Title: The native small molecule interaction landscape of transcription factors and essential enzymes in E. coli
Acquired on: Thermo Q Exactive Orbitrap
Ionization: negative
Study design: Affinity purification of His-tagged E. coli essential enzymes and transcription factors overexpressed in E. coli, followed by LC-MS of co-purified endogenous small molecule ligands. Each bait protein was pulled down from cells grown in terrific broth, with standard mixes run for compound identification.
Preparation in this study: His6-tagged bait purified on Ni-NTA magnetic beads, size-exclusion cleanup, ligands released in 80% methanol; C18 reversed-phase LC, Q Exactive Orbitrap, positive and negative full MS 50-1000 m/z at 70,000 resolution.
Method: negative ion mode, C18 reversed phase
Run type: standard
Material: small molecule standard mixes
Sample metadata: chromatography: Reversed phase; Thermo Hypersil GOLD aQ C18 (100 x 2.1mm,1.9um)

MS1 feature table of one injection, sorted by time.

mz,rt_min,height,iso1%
270.867,0.10,6.4e3,-
379.841,0.10,4.2e3,-
588.777,0.11,4.0e3,-
378.898,0.13,4.6e3,-
354.879,0.13,4.3e3,-
310.907,0.13,4.0e3,-
298.943,0.15,8.9e3,-
236.991,0.15,6.3e3,-
180.911,0.15,5.8e3,-
278.942,0.15,5.6e3,-
478.841,0.15,4.3e3,-
388.847,0.17,6.9e3,-
404.914,0.17,5.4e3,-
456.873,0.17,3.6e3,-
310.879,0.19,5.1e3,-
544.802,0.19,4.9e3,-
226.917,0.19,4.4e3,-
375.847,0.21,4.1e3,-
387.839,0.23,4.9e3,-
360.888,0.24,5.9e3,-
177.075,0.24,4.7e3,-
170.067,0.24,4.6e3,-
296.893,0.24,4.5e3,-
356.859,0.24,3.7e3,-
335.861,0.26,5.5e3,-
238.919,0.26,4.0e3,-
474.797,0.26,3.8e3,-
214.987,0.26,3.2e3,-
182.961,0.28,4.9e3,-
183.935,0.28,4.8e3,-
269.212,0.30,4.5e3,-
190.036,0.32,5.3e3,-
258.943,0.32,3.5e3,-
224.906,0.34,4.7e3,-
342.854,0.34,4.5e3,-
186.914,0.35,3.8e4,-
200.871,0.35,2.1e4,-
200.929,0.35,1.2e4,-
162.838,0.37,1.1e5,-
166.834,0.37,1.1e5,-
160.841,0.37,1.0e5,-
256.861,0.37,7.2e4,-
167.833,0.37,6.6e4,-
258.858,0.37,6.4e4,-
238.895,0.37,5.7e4,-
219.845,0.37,5.3e4,-
214.909,0.37,4.5e4,-
204.880,0.37,4.4e4,-
161.841,0.37,4.0e4,-
221.842,0.37,3.9e4,-
206.877,0.37,3.2e4,-
198.931,0.37,2.0e4,-
246.881,0.37,2.0e4,-
216.906,0.37,1.9e4,-
168.903,0.37,1.7e4,-
225.935,0.39,1.3e5,-
185.844,0.39,1.2e5,-
268.886,0.39,1.1e5,-
284.856,0.39,1.0e5,-
154.897,0.39,9.4e4,-
156.894,0.39,7.2e4,-
286.853,0.39,6.9e4,-
301.834,0.39,5.3e4,-
191.955,0.39,5.2e4,-
250.912,0.39,5.1e4,-
355.894,0.39,4.1e4,-
252.909,0.39,3.5e4,-
190.840,0.39,3.2e4,-
270.883,0.39,3.1e4,-
344.867,0.39,2.3e4,-
327.898,0.39,1.8e4,-
222.917,0.39,1.4e4,-
300.895,0.39,1.3e4,-
208.851,0.41,1.3e5,-
237.855,0.41,1.1e5,-
271.024,0.41,1.0e5,-
199.060,0.41,1.0e5,-
319.916,0.41,9.2e4,-
212.847,0.41,7.9e4,-
187.933,0.41,7.8e4,-
239.851,0.41,7.7e4,-
301.950,0.41,7.6e4,-
396.848,0.41,6.8e4,-
237.961,0.41,6.5e4,-
349.895,0.41,6.4e4,-
205.857,0.41,6.0e4,-
428.820,0.41,6.0e4,-
367.919,0.41,5.8e4,-
228.864,0.41,5.8e4,-
168.914,0.41,5.7e4,-
231.856,0.41,5.3e4,-
398.845,0.41,5.2e4,-
173.885,0.41,5.2e4,-
317.891,0.41,4.6e4,-
213.845,0.41,4.3e4,-
252.901,0.41,4.0e4,-
174.883,0.41,3.9e4,-
207.854,0.41,3.8e4,-
382.866,0.41,3.6e4,-
204.859,0.41,3.6e4,-
270.876,0.41,3.5e4,-
254.898,0.41,3.4e4,-
328.889,0.41,3.3e4,-
295.975,0.41,3.2e4,-
278.782,0.41,3.1e4,-
474.825,0.41,2.5e4,-
173.056,0.41,2.3e4,-
236.850,0.41,2.2e4,-
430.816,0.41,2.1e4,-
443.925,0.43,1.3e5,-
479.909,0.43,8.6e4,-
349.952,0.43,8.5e4,-
214.848,0.43,8.3e4,-
509.885,0.43,8.3e4,-
378.881,0.43,7.6e4,-
216.845,0.43,7.6e4,-
184.009,0.43,7.4e4,-
409.955,0.43,6.8e4,-
362.904,0.43,6.0e4,-
426.839,0.43,5.1e4,-
301.913,0.43,4.0e4,-
193.838,0.43,3.9e4,-
191.842,0.43,3.3e4,-
425.933,0.43,3.1e4,-
298.878,0.43,2.5e4,-
264.927,0.44,1.3e5,-
765.824,0.44,1.2e5,-
619.889,0.44,1.0e5,-
379.944,0.44,9.0e4,-
364.900,0.44,7.5e4,-
216.883,0.44,7.0e4,-
343.996,0.44,6.7e4,-
374.921,0.44,6.7e4,-
285.936,0.44,6.4e4,-
526.829,0.44,5.9e4,-
707.818,0.44,4.9e4,-
249.985,0.44,4.4e4,-
386.868,0.44,4.4e4,-
376.917,0.44,4.2e4,-
491.928,0.44,3.9e4,-
494.857,0.44,3.8e4,-
264.934,0.44,3.4e4,-
232.013,0.44,3.3e4,-
347.918,0.44,2.6e4,-
282.908,0.44,2.4e4,-
363.951,0.46,9.0e4,-
493.924,0.46,4.3e4,-
406.892,0.46,4.2e4,-
485.855,0.46,2.7e4,-
500.904,0.48,1.3e5,-
532.839,0.48,1.3e5,-
592.913,0.48,1.2e5,-
233.993,0.48,1.1e5,-
331.045,0.48,9.0e4,-
457.940,0.48,5.3e4,-
363.967,0.48,4.4e4,-
621.905,0.49,1.3e5,-
195.050,0.49,1.3e5,-
473.918,0.49,1.3e5,-
393.959,0.49,1.1e5,-
381.959,0.49,7.4e4,-
569.906,0.49,4.4e4,-
767.841,0.51,1.3e5,-
390.950,0.51,1.1e5,-
358.010,0.51,1.1e5,-
779.840,0.51,1.1e5,-
605.891,0.51,7.7e4,-
230.051,0.53,9.6e4,-
751.862,0.53,8.0e4,-
520.908,0.53,5.2e4,-
523.917,0.53,4.4e4,-
907.818,0.54,1.3e5,-
895.818,0.54,1.3e5,-
619.927,0.54,1.2e5,-
664.893,0.54,1.0e5,-
622.320,0.56,1.0e5,-
681.784,0.56,9.3e4,-
654.808,0.56,8.2e4,-
347.992,0.56,8.1e4,-
394.892,0.56,8.0e4,-
873.746,0.56,7.8e4,-
275.928,0.56,7.4e4,-
556.840,0.56,7.0e4,-
624.815,0.56,6.6e4,-
506.822,0.56,6.4e4,-
662.831,0.56,6.2e4,-
639.878,0.56,4.9e4,-
166.992,0.56,4.7e4,-
743.788,0.57,1.3e5,57
695.288,0.57,1.2e5,67
772.739,0.57,1.1e5,54
908.713,0.57,1.1e5,-
715.749,0.57,1.1e5,-
707.761,0.57,9.7e4,83
671.793,0.57,9.5e4,-
521.313,0.57,9.5e4,-
679.781,0.57,9.2e4,-
616.808,0.57,9.0e4,-
614.803,0.57,8.8e4,-
679.310,0.57,8.0e4,-
622.797,0.57,8.0e4,-
613.830,0.57,7.9e4,-
792.790,0.57,7.7e4,-
578.802,0.57,7.7e4,-
261.942,0.57,7.2e4,-
505.834,0.57,6.7e4,-
378.881,0.57,6.6e4,-
490.826,0.57,6.5e4,-
812.761,0.57,6.3e4,-
650.770,0.59,1.3e5,-
513.822,0.59,1.3e5,55
522.802,0.59,1.3e5,-
552.846,0.59,1.2e5,-
685.763,0.59,1.2e5,-
540.828,0.59,1.1e5,-
683.747,0.59,1.1e5,-
504.835,0.59,1.0e5,-
413.857,0.59,1.0e5,-
504.879,0.59,1.0e5,-
627.776,0.59,9.5e4,-
556.802,0.59,9.5e4,-
410.869,0.59,9.5e4,-
635.764,0.59,9.5e4,-
780.726,0.59,9.4e4,-
837.717,0.59,9.3e4,-
964.672,0.59,9.1e4,-
524.850,0.59,8.9e4,-
572.798,0.59,8.9e4,-
958.696,0.59,8.7e4,-
570.784,0.59,8.7e4,-
738.775,0.59,8.1e4,-
429.843,0.59,7.7e4,-
742.729,0.59,7.7e4,-
845.707,0.59,7.6e4,-
499.824,0.59,7.4e4,-
673.797,0.59,6.9e4,-
466.818,0.59,6.9e4,-
866.730,0.59,6.7e4,-
634.838,0.59,6.7e4,-
782.768,0.59,6.5e4,-
814.718,0.59,6.5e4,-
192.167,0.59,6.4e4,-
498.827,0.59,6.4e4,-
744.759,0.59,6.3e4,-
542.823,0.59,5.8e4,-
811.738,0.59,5.6e4,-
996.624,0.59,4.9e4,-
620.804,0.61,1.3e5,-
474.931,0.61,1.3e5,-
439.853,0.61,1.3e5,-
432.909,0.61,1.3e5,-
752.279,0.61,1.3e5,124
580.800,0.61,1.2e5,-
567.822,0.61,1.1e5,-
530.297,0.61,1.1e5,53
684.765,0.61,1.1e5,-
666.794,0.61,1.1e5,-
292.913,0.61,9.9e4,-
761.263,0.61,9.4e4,130
344.974,0.61,9.1e4,-
336.879,0.61,8.8e4,-
769.250,0.61,7.9e4,-
746.765,0.61,7.9e4,-
817.257,0.61,7.9e4,103
712.759,0.61,7.9e4,-
510.834,0.61,7.8e4,-
443.813,0.61,7.8e4,-
399.859,0.61,7.5e4,-
803.753,0.61,7.5e4,-
499.850,0.61,7.5e4,-
321.888,0.61,7.4e4,-
656.751,0.61,7.1e4,-
463.831,0.61,7.0e4,-
182.945,0.61,7.0e4,-
586.292,0.61,6.8e4,-
457.330,0.61,6.7e4,-
902.698,0.61,6.6e4,-
506.876,0.61,6.5e4,-
847.705,0.61,6.5e4,-
451.847,0.61,6.3e4,-
279.911,0.61,6.2e4,-
579.801,0.61,6.1e4,-
283.264,0.61,6.1e4,-
244.946,0.61,6.0e4,-
423.888,0.61,6.0e4,-
825.246,0.61,5.8e4,-
840.719,0.61,5.2e4,-
572.818,0.61,5.1e4,-
303.911,0.61,5.1e4,-
640.774,0.61,5.0e4,-
956.702,0.62,1.2e5,-
750.824,0.62,1.1e5,-
305.058,0.62,1.1e5,-
980.647,0.62,9.1e4,-
782.717,0.62,9.0e4,-
507.811,0.62,8.1e4,-
466.842,0.62,8.0e4,-
766.739,0.62,7.4e4,-
340.889,0.62,7.3e4,-
426.842,0.62,7.0e4,-
850.689,0.62,6.8e4,-
702.775,0.62,6.4e4,-
322.941,0.62,5.3e4,-
576.864,0.62,4.0e4,-
434.634,0.62,4.0e4,-
697.885,0.64,1.2e5,-
551.950,0.64,1.1e5,-
465.318,0.64,1.0e5,-
671.730,0.64,1.0e5,-
179.053,0.64,9.8e4,-
521.810,0.64,9.5e4,-
364.864,0.64,9.2e4,-
713.757,0.64,8.6e4,57
315.852,0.64,8.3e4,-
471.816,0.64,7.8e4,-
446.907,0.64,7.7e4,-
464.818,0.64,7.4e4,-
562.796,0.64,7.2e4,-
318.890,0.64,7.0e4,-
468.875,0.64,6.4e4,-
540.809,0.64,5.9e4,-
716.749,0.64,4.3e4,-
292.034,0.65,1.2e5,-
299.875,0.65,8.5e4,-
843.715,0.65,8.3e4,-
842.717,0.65,7.9e4,-
295.888,0.65,7.2e4,-
350.860,0.65,7.2e4,-
529.799,0.65,6.4e4,-
668.729,0.65,6.3e4,-
703.774,0.65,6.0e4,-
412.865,0.65,5.8e4,-
816.719,0.65,5.3e4,-
278.897,0.65,4.8e4,-
327.877,0.65,4.1e4,-
174.893,0.67,8.5e4,-
373.866,0.67,8.2e4,-
686.762,0.67,6.6e4,-
159.981,0.67,4.5e4,-
732.763,0.68,1.0e5,-
736.774,0.68,9.6e4,-
650.792,0.68,7.5e4,-
728.781,0.68,7.4e4,-
720.794,0.68,7.1e4,-
663.801,0.68,6.5e4,-
522.828,0.68,6.2e4,-
862.721,0.68,6.1e4,-
263.917,0.68,6.0e4,-
716.784,0.68,5.4e4,-
546.817,0.68,5.1e4,-
472.814,0.68,5.0e4,-
619.785,0.68,4.4e4,-
351.860,0.68,4.2e4,-
474.864,0.70,1.3e5,-
573.931,0.70,1.2e5,-
161.947,0.70,1.2e5,-
193.925,0.70,1.1e5,-
554.868,0.70,1.1e5,-
472.848,0.70,1.1e5,-
310.931,0.70,1.1e5,-
493.835,0.70,1.1e5,-
746.797,0.70,1.1e5,-
376.878,0.70,1.0e5,-
344.906,0.70,1.0e5,-
521.829,0.70,1.0e5,-
314.016,0.70,9.9e4,-
518.830,0.70,9.7e4,-
391.872,0.70,9.6e4,-
490.858,0.70,9.4e4,-
586.828,0.70,8.9e4,-
720.746,0.70,8.8e4,-
830.763,0.70,8.6e4,-
590.840,0.70,8.5e4,-
458.886,0.70,8.0e4,-
704.770,0.70,8.0e4,-
619.925,0.70,7.4e4,-
516.874,0.70,7.3e4,-
230.051,0.70,7.1e4,-
460.882,0.70,7.1e4,-
588.844,0.70,7.0e4,-
192.928,0.70,6.6e4,-
638.833,0.70,6.4e4,-
390.874,0.70,6.3e4,-
651.789,0.70,6.1e4,-
508.877,0.70,5.9e4,-
346.902,0.70,5.6e4,-
623.792,0.70,5.4e4,-
424.911,0.70,5.3e4,-
636.810,0.70,5.0e4,-
992.679,0.70,4.6e4,-
482.339,0.70,4.5e4,-
406.907,0.70,4.4e4,-
846.741,0.70,3.2e4,-
659.922,0.72,1.2e5,-
754.932,0.72,1.2e5,-
400.006,0.72,1.1e5,-
900.867,0.72,1.1e5,-
161.046,0.72,1.1e5,-
180.972,0.72,8.2e4,-
590.788,0.72,8.0e4,-
